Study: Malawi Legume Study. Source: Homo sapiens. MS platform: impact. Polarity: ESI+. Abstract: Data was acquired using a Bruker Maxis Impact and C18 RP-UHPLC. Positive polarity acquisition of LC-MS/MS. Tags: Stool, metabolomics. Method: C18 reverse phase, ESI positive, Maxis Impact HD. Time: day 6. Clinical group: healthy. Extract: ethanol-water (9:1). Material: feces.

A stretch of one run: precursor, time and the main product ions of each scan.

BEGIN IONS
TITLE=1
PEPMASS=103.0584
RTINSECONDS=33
103.059 100
95.052 7
80.019 4
89.027 4
99.032 3
78.994 2
END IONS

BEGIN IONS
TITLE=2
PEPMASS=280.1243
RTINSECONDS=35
150.061 100
136.079 81
116.073 43
104.057 35
133.036 32
216.074 17
168.073 14
84.049 13
260.148 12
262.081 10
261.153 10
121.070 9
155.826 8
150.908 8
END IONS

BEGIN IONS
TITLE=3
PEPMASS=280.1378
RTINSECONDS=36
150.063 100
116.076 67
136.080 54
133.034 32
216.068 28
104.058 26
151.065 22
262.078 19
260.153 14
84.049 12
261.161 11
117.075 11
152.059 8
280.136 7
END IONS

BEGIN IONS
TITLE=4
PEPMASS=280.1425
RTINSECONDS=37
136.079 100
150.061 52
116.074 50
133.036 18
104.058 16
84.050 14
137.082 14
151.069 10
262.108 10
117.078 9
130.052 9
261.092 9
119.054 8
262.075 6
END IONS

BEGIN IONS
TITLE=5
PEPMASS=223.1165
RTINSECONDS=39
176.110 100
158.099 25
119.077 19
177.112 12
120.084 4
END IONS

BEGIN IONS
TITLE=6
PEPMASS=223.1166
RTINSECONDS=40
176.109 100
177.114 20
158.099 12
119.077 10
223.117 7
120.081 6
END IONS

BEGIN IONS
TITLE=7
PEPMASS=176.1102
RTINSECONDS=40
176.108 100
158.100 37
159.049 16
149.018 15
119.087 14
151.943 14
131.085 13
129.045 12
106.995 10
115.037 10
129.072 10
162.092 9
119.064 9
117.076 8
END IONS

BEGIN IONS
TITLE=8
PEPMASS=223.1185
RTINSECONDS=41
176.110 100
158.099 11
177.115 11
119.077 9
143.077 7
118.070 7
120.083 4
END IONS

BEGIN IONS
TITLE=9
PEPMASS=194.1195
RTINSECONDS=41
194.120 100
121.033 11
170.963 11
172.961 10
150.054 10
146.011 7
143.092 7
114.096 6
84.049 6
94.070 6
135.043 6
134.072 5
116.003 5
120.054 4
END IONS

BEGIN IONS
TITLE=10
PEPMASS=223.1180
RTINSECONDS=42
176.110 100
119.077 12
158.101 12
177.113 11
223.119 7
END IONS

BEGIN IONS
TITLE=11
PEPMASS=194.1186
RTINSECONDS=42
194.120 100
135.048 11
93.049 10
175.126 9
96.049 8
136.044 8
125.058 7
179.038 7
165.082 6
120.052 6
131.956 6
170.976 5
184.009 5
149.022 5
END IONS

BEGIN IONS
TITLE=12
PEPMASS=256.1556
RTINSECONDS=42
256.158 100
210.150 21
116.073 9
213.008 8
136.084 7
151.036 7
97.070 6
138.085 6
110.075 6
189.048 6
101.102 6
133.967 6
222.946 6
85.105 5
END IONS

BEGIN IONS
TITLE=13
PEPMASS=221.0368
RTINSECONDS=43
176.110 100
158.102 21
119.078 9
118.067 6
177.110 4
END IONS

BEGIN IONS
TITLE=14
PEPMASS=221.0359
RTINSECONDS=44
176.110 100
158.101 11
177.110 7
119.079 6
103.066 4
END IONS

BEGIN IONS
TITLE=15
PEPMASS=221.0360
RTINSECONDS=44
176.109 100
158.098 25
119.076 5
177.110 5
END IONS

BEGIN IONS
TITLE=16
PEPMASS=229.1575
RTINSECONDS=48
229.157 100
116.074 87
86.101 63
181.954 14
204.980 11
186.960 10
145.936 8
163.946 7
121.068 7
142.997 7
95.052 6
166.999 6
185.116 6
185.891 6
END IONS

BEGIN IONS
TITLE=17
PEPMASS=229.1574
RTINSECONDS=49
116.076 100
229.157 98
86.102 54
181.950 12
117.072 9
220.131 8
201.013 8
116.149 7
169.057 7
89.069 6
141.108 5
142.974 5
205.971 5
105.037 5
END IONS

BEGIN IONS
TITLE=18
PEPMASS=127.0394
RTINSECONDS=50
127.042 100
84.966 54
85.970 7
82.082 7
102.972 5
108.047 4
END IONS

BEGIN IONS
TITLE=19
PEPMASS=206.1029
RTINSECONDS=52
188.073 100
146.065 49
189.075 16
118.069 8
144.085 8
170.064 7
132.083 5
143.073 4
159.094 4
END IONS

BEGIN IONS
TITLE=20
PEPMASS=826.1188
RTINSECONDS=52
622.028 100
188.074 27
539.993 11
205.097 9
644.002 9
623.029 9
274.934 7
509.598 7
146.064 6
345.923 6
203.074 5
214.926 5
455.990 5
648.408 5
END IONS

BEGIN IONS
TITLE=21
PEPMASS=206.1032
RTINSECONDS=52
188.074 100
146.063 37
189.076 16
118.069 11
144.084 10
170.065 7
159.093 6
143.078 4
END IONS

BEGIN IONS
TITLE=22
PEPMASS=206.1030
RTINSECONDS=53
188.073 100
146.063 39
144.084 11
118.069 10
189.077 9
159.093 7
170.064 6
132.085 4
END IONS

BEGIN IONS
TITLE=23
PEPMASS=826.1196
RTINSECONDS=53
622.030 100
188.070 23
205.099 19
623.032 19
206.102 9
540.006 8
393.974 7
644.017 7
621.944 6
476.001 5
189.078 5
331.960 5
146.067 4
END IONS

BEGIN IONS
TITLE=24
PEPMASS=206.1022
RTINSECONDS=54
188.073 100
146.064 25
189.076 11
118.069 8
144.084 8
159.094 6
170.064 4
END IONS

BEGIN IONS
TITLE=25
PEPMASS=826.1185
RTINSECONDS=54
622.031 100
188.073 21
205.102 20
623.034 9
621.964 7
146.061 4
475.983 4
393.967 4
END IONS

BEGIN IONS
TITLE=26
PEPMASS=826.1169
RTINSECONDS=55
622.028 100
205.099 36
623.033 20
188.071 18
540.001 7
206.099 7
END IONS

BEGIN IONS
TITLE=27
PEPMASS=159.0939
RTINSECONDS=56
159.096 100
125.006 21
114.094 18
106.993 11
132.085 10
153.959 10
129.022 8
153.020 8
108.962 7
106.980 7
115.027 7
117.062 7
124.977 7
142.063 6
END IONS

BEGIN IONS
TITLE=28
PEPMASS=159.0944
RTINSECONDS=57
159.095 100
106.995 50
125.005 50
132.087 34
114.094 18
114.978 18
146.970 18
131.979 13
113.969 13
118.089 13
135.949 12
142.097 9
130.068 8
98.979 7
END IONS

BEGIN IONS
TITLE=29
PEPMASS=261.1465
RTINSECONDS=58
132.107 100
86.102 39
243.138 36
130.052 26
84.048 20
229.040 15
97.068 13
216.073 13
75.051 13
198.118 13
133.113 12
116.075 11
99.059 10
199.113 10
END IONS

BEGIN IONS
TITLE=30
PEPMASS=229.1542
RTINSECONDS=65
116.074 100
229.157 75
86.102 33
117.075 8
END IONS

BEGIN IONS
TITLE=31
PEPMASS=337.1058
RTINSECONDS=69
337.108 100
331.212 9
129.106 8
216.050 8
306.679 8
273.103 8
237.121 8
320.168 7
203.054 7
209.003 7
210.880 7
302.071 7
232.977 6
212.018 6
END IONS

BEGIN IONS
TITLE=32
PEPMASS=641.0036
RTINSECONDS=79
640.999 100
385.923 91
595.034 91
331.187 77
527.502 75
265.118 73
294.127 68
267.983 59
357.026 59
506.492 57
248.822 55
307.995 52
355.958 52
264.121 50
END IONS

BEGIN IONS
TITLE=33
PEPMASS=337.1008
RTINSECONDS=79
337.105 100
231.020 11
235.075 10
303.741 10
97.106 10
112.115 9
224.944 8
145.048 8
183.082 8
306.154 8
335.212 7
256.145 7
257.037 7
303.894 7
END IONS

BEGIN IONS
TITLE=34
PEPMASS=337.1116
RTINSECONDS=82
331.225 100
213.056 76
206.993 71
168.068 67
320.985 67
251.925 61
237.030 59
318.132 57
100.077 53
312.972 53
206.119 51
225.989 51
283.920 51
316.864 49
END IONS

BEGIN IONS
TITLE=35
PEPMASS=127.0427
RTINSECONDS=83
84.965 100
102.978 22
82.069 17
END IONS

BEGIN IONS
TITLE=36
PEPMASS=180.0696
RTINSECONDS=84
105.039 100
106.041 12
94.069 11
151.068 9
121.088 8
84.964 7
162.099 6
111.973 6
152.957 5
END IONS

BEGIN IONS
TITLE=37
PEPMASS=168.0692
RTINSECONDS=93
84.965 100
144.001 78
168.069 28
162.010 24
102.974 22
140.074 13
120.984 12
154.046 11
126.964 11
135.053 10
95.073 9
144.958 8
151.105 8
122.970 7
END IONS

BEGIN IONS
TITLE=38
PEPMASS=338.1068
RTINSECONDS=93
338.110 100
206.124 86
205.089 80
169.084 78
194.085 63
293.912 63
295.692 63
312.120 63
336.237 51
303.159 49
190.077 45
222.188 45
324.041 45
184.018 41
END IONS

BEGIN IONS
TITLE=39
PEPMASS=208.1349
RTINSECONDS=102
208.135 100
162.057 26
94.069 19
185.056 9
162.016 8
206.121 7
149.061 6
143.096 6
197.940 5
204.031 5
197.137 5
END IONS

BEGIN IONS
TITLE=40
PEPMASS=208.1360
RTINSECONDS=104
208.136 100
162.063 10
191.075 10
84.965 8
175.040 7
155.022 7
109.105 5
186.107 5
204.963 4
97.998 4
END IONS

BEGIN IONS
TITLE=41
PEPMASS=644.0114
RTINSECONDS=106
644.011 100
622.021 12
431.193 12
485.312 9
484.582 8
451.101 8
551.314 8
339.096 7
486.223 7
425.339 7
484.317 7
334.060 7
371.811 7
395.478 7
END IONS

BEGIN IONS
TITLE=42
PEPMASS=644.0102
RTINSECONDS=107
644.012 100
641.001 11
602.027 8
641.505 8
434.119 6
523.066 6
196.067 5
416.106 5
174.901 5
317.700 5
494.005 5
536.712 5
480.094 5
441.066 5
END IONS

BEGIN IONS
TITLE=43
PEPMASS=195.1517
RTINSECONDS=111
195.152 100
150.126 81
167.158 38
122.063 32
135.049 31
121.037 26
182.058 21
183.065 17
108.078 16
184.060 16
107.044 14
191.119 14
137.064 12
90.068 11
END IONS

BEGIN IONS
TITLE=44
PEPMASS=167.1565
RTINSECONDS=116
84.964 100
167.157 39
162.012 36
102.974 25
144.004 23
88.026 19
120.981 16
125.989 16
120.085 13
150.126 13
138.033 12
144.070 12
126.100 11
143.973 10
END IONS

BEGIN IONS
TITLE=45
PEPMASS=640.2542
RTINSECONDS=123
144.068 100
537.094 82
168.077 63
345.173 63
583.965 62
414.697 60
204.090 58
551.504 55
598.142 53
229.931 52
396.956 52
460.346 52
485.046 52
211.059 50
END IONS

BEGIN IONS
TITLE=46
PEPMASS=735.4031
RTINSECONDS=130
735.401 100
371.198 66
664.368 24
294.197 20
195.116 19
169.101 14
266.145 14
622.013 11
402.343 11
167.121 10
554.608 10
665.364 10
347.153 10
668.173 10
END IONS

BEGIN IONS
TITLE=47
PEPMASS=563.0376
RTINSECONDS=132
293.015 100
311.020 25
295.014 15
294.008 9
362.368 9
407.171 9
293.128 8
506.985 8
201.095 8
363.005 8
507.199 7
171.047 7
207.047 7
487.919 7
END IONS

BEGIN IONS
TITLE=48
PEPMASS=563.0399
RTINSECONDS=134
293.014 100
295.011 20
311.026 14
271.033 7
294.018 6
296.018 5
446.530 5
224.981 5
459.020 4
END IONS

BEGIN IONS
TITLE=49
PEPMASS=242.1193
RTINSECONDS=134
242.119 100
94.070 12
182.018 9
128.102 8
107.034 7
174.904 7
121.059 7
139.116 6
181.114 6
86.099 6
177.023 6
101.021 6
159.001 6
159.074 6
END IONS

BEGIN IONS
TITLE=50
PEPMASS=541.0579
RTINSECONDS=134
271.033 100
156.015 74
272.042 14
274.032 10
108.046 8
273.035 6
116.075 6
256.083 5
504.068 5
369.661 5
271.106 4
287.822 4
END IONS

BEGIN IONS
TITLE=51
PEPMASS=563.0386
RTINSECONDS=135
293.016 100
311.032 12
295.008 11
294.015 7
326.987 6
410.390 6
363.017 6
431.788 6
554.784 6
293.944 5
499.759 5
156.076 5
308.982 5
290.014 5
END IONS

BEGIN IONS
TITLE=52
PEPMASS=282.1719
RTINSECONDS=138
282.173 100
166.091 16
210.116 10
146.062 6
227.146 6
237.733 6
260.079 6
146.127 6
253.032 6
123.046 6
238.148 5
175.129 5
241.040 5
259.057 5
END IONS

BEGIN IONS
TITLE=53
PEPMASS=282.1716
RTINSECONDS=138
282.172 100
210.116 20
146.059 9
257.067 8
267.209 7
260.171 7
121.088 7
198.998 7
166.125 7
132.109 6
243.228 6
241.046 6
80.053 6
85.071 6
END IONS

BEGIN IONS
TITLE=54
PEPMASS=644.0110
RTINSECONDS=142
644.012 100
215.146 19
640.997 8
465.075 8
421.980 7
555.728 7
238.116 7
641.288 7
641.455 7
462.236 7
520.841 7
580.776 7
550.466 6
571.266 6
END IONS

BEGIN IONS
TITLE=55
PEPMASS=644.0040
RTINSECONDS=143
644.013 100
215.144 23
229.130 18
602.029 14
640.997 13
300.079 10
138.057 9
289.030 9
479.814 9
458.397 8
194.119 8
278.109 8
515.441 8
342.135 8
END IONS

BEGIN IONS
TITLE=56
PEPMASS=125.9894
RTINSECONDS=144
84.965 100
102.970 16
79.003 8
88.030 8
120.983 7
90.946 6
96.999 6
120.930 6
109.033 5
END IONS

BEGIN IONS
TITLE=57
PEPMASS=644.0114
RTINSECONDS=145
644.016 100
641.001 14
461.094 13
352.078 11
487.538 10
557.690 9
215.121 9
297.002 9
453.359 9
538.019 9
477.943 8
575.149 8
319.217 8
344.187 8
END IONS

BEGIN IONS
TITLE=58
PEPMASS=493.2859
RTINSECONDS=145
493.280 100
251.069 17
355.191 14
322.971 13
148.904 12
193.121 12
155.121 12
375.167 12
348.160 12
227.941 11
283.953 11
214.196 11
223.790 11
266.091 11
END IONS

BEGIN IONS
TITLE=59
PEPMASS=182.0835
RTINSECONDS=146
182.083 100
108.086 25
154.089 21
159.972 18
155.091 6
142.023 5
98.005 4
172.160 4
133.983 4
159.000 4
131.975 4
119.039 4
116.006 4
128.103 4
END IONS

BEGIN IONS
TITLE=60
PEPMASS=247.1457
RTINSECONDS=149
247.147 100
210.103 35
129.144 31
155.121 25
239.135 21
119.053 20
229.203 17
120.062 11
75.098 10
203.087 9
146.041 8
172.151 8
112.116 8
107.086 7
END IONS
